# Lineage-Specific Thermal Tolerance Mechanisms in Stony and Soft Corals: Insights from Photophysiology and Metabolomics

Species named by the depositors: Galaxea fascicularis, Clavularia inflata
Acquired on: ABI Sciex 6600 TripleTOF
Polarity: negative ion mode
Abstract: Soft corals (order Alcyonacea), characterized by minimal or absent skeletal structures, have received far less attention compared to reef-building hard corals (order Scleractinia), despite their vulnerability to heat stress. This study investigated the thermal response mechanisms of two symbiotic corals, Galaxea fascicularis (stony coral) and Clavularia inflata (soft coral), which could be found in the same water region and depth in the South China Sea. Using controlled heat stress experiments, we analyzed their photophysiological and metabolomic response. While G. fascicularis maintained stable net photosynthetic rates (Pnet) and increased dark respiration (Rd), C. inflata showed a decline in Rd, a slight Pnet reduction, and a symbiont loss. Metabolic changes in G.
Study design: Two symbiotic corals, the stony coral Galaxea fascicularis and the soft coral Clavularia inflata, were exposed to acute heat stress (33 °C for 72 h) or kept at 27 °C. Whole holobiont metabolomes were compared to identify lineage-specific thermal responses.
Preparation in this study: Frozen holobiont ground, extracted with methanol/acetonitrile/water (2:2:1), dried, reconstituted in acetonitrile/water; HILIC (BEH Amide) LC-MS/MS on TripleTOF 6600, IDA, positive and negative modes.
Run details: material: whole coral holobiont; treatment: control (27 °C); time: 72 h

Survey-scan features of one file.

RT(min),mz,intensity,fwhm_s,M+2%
5.53,259.013,9.3e5,3,-
5.55,195.906,1.0e6,4,-
5.55,154.947,7.4e5,5,-
5.56,245.043,1.2e7,3,-
5.56,194.906,6.3e6,5,-
5.56,359.015,1.8e6,11,13
5.56,172.958,1.4e6,13,-
5.56,343.037,1.1e6,10,-
5.56,374.992,8.1e5,9,-
5.56,404.105,6.5e5,3,-
5.57,341.109,3.9e6,3,-
5.57,160.062,3.7e6,5,-
5.58,112.040,3.9e6,4,-
5.59,99.009,8.6e5,5,-
5.59,213.017,7.8e5,7,-
5.59,228.099,6.6e5,3,-
5.60,140.072,6.8e6,3,-
5.60,301.141,5.3e6,4,-
5.60,184.062,2.0e6,3,-
5.60,283.130,7.2e5,3,-
5.65,685.161,1.3e6,3,-
5.65,157.062,7.0e5,6,-
5.66,180.064,2.8e6,3,-
5.67,546.824,1.1e6,7,-
5.67,644.801,1.0e6,7,-
5.68,236.861,6.9e6,6,-
5.68,165.019,5.2e6,4,-
5.68,294.903,3.0e6,7,-
5.68,392.880,2.9e6,7,28
5.68,252.893,2.4e6,6,-
5.68,121.030,1.7e6,4,-
5.68,588.835,1.6e6,7,41
5.68,238.859,1.6e6,6,-
5.68,336.836,7.8e5,6,-
5.68,158.970,7.5e5,7,-
5.68,296.901,6.7e5,6,-
5.69,334.838,2.7e6,7,-
5.69,350.869,2.6e6,7,-
5.69,232.046,1.7e6,3,-
5.69,490.858,1.4e6,8,50
5.69,448.847,1.4e6,7,-
5.69,99.009,1.4e6,8,-
5.69,114.980,1.3e6,7,-
5.69,686.812,1.1e6,7,-
5.69,432.815,1.1e6,7,-
5.69,628.770,8.0e5,7,-
5.69,726.747,7.2e5,7,-
5.70,160.062,3.3e6,5,-
5.70,352.867,7.2e5,7,-
5.71,91.030,8.0e6,5,-
5.71,88.040,9.9e5,11,-
5.75,138.971,2.6e6,3,-
5.75,198.992,2.5e6,3,-
5.75,94.981,9.3e5,16,-
5.77,99.020,9.3e6,6,-
5.77,99.009,1.2e6,8,-
5.77,486.250,9.1e5,7,-
5.77,194.906,7.8e5,3,-
5.79,157.098,3.4e6,6,-
5.79,122.036,1.9e6,9,-
5.79,163.025,1.6e6,18,-
5.79,184.109,1.5e6,5,-
5.79,202.120,1.4e6,16,-
5.79,165.041,1.0e6,17,-
5.79,197.808,7.6e5,3,-
5.80,91.030,8.4e6,12,-
5.80,79.030,5.0e6,15,-
5.80,193.035,3.8e6,8,-
5.80,113.108,9.9e5,6,-
5.81,167.046,8.9e6,3,-
5.82,197.057,1.0e7,3,-
5.82,158.046,9.2e6,7,-
5.82,170.046,3.3e6,3,-
5.82,157.062,2.3e6,5,-
5.82,319.115,2.2e6,3,-
5.82,146.082,1.8e6,3,-
5.82,220.119,1.5e6,3,-
5.85,99.020,9.7e6,5,-
5.85,178.044,6.8e5,16,-
5.86,101.024,3.4e6,6,-
5.86,212.068,1.1e6,9,-
5.87,87.020,6.2e6,66,-
5.89,149.072,1.2e7,4,-
5.89,106.041,7.4e6,15,-
5.89,145.014,5.7e6,5,-
5.89,509.188,3.9e6,3,-
5.89,325.089,3.4e6,5,12
5.89,525.161,3.2e6,3,-
5.89,325.102,2.8e6,5,-
5.89,167.083,2.1e6,4,-
5.89,341.065,1.3e6,5,-
5.89,423.067,8.4e5,5,-
5.89,341.076,7.7e5,5,-
5.89,81.046,6.8e5,5,-
5.90,99.020,1.0e7,3,-
5.90,225.088,2.4e6,5,-
5.90,384.153,1.4e6,3,-
5.90,407.093,8.2e5,6,-
5.91,129.019,2.1e6,9,-
5.91,119.036,1.4e6,66,-
5.92,269.114,1.5e6,3,-
5.92,130.051,7.9e5,15,-
5.92,251.104,7.1e5,3,-
5.93,125.024,9.0e5,4,-
5.95,193.072,2.3e6,4,-
5.95,156.067,6.4e5,7,-
5.96,99.020,9.6e6,15,-
5.96,205.036,7.8e5,4,-
5.97,161.046,3.9e6,5,-
5.98,112.015,3.7e6,47,-
5.98,286.087,9.5e5,8,-
5.99,178.087,7.9e5,5,-
6.00,404.105,4.0e6,4,-
6.00,377.086,2.4e6,3,33
6.00,401.130,8.0e5,3,-
6.00,423.098,6.6e5,4,-
6.01,205.000,1.7e6,17,-
6.01,236.990,1.0e6,11,-
6.02,91.030,7.8e6,3,-
6.02,503.162,6.8e5,3,-
6.03,359.015,1.6e6,10,-
6.03,176.093,9.6e5,18,-
6.05,194.906,7.3e6,10,-
6.05,195.906,1.1e6,10,-
6.05,179.056,1.0e6,6,-
6.05,343.037,9.1e5,10,-
6.06,267.072,8.3e6,3,-
6.06,91.030,7.9e6,5,-
6.06,106.041,6.9e6,34,-
6.06,116.929,6.2e6,13,-
6.06,117.929,7.4e5,12,-
6.07,191.020,2.5e6,3,-
6.07,171.041,8.1e5,7,-
6.08,87.020,5.8e6,12,-
6.08,79.030,4.8e6,44,-
6.08,122.036,1.8e6,74,-
6.09,195.051,1.2e6,21,-
6.09,156.103,1.2e6,3,-
6.09,118.051,8.3e5,11,-
6.09,164.039,7.8e5,3,-
6.10,282.096,4.4e6,3,-
6.10,172.098,1.1e6,3,-
6.10,304.078,8.1e5,3,-
6.13,141.008,1.8e6,8,-
6.13,270.943,1.2e6,10,-
6.13,299.006,1.1e6,50,-
6.14,286.974,6.9e6,9,-
6.14,204.971,4.4e6,9,-
6.14,434.949,4.2e6,9,-
6.14,474.941,1.3e6,9,-
6.14,662.909,1.1e6,7,-
6.14,392.938,9.4e5,3,-
6.14,646.878,8.9e5,7,-
6.14,162.960,8.4e5,3,-
6.16,368.977,1.0e7,9,-
6.16,516.952,5.2e6,7,-
6.16,352.945,2.6e6,9,-
6.16,556.945,2.6e6,7,-
6.16,642.981,2.4e6,7,-
6.16,744.912,2.1e6,7,-
6.16,451.984,1.7e6,7,-
6.16,875.846,1.6e6,7,-
6.16,748.877,1.4e6,7,-
6.16,695.894,1.3e6,6,-
6.16,781.863,1.3e6,5,-
6.16,705.421,1.3e6,5,-
6.16,654.894,8.4e5,5,-
6.16,518.967,7.7e5,6,-
6.17,622.916,3.1e6,7,-
6.17,945.870,2.5e6,4,-
6.17,916.848,2.1e6,6,-
6.17,179.056,1.6e6,3,-
6.17,883.863,1.6e6,5,-
6.17,754.439,1.5e6,5,-
6.17,569.934,1.4e6,6,-
6.17,209.004,1.4e6,6,-
6.17,840.405,1.4e6,6,-
6.17,932.879,1.4e6,6,-
6.17,1088.870,1.3e6,4,-
6.17,1092.835,1.3e6,5,-
6.17,565.970,1.2e6,5,-
6.17,619.454,1.2e6,5,-
6.17,834.844,1.2e6,7,-
6.17,452.014,1.1e6,6,-
6.17,1042.811,9.7e5,5,-
6.17,979.950,9.7e5,3,-
6.17,1010.832,9.4e5,6,-
6.17,940.810,9.1e5,7,-
6.17,956.841,6.9e5,5,-
6.17,958.352,6.6e5,5,-
6.17,717.005,6.6e5,9,-
6.18,778.992,1.3e7,5,-
6.18,591.025,1.3e7,5,-
6.18,926.967,1.1e7,5,-
6.18,868.925,1.1e7,5,7
6.18,127.001,1.1e7,7,-
6.18,786.922,9.0e6,6,-
6.18,704.919,7.9e6,6,-
6.18,1008.970,7.0e6,4,-
6.18,627.976,6.2e6,3,-
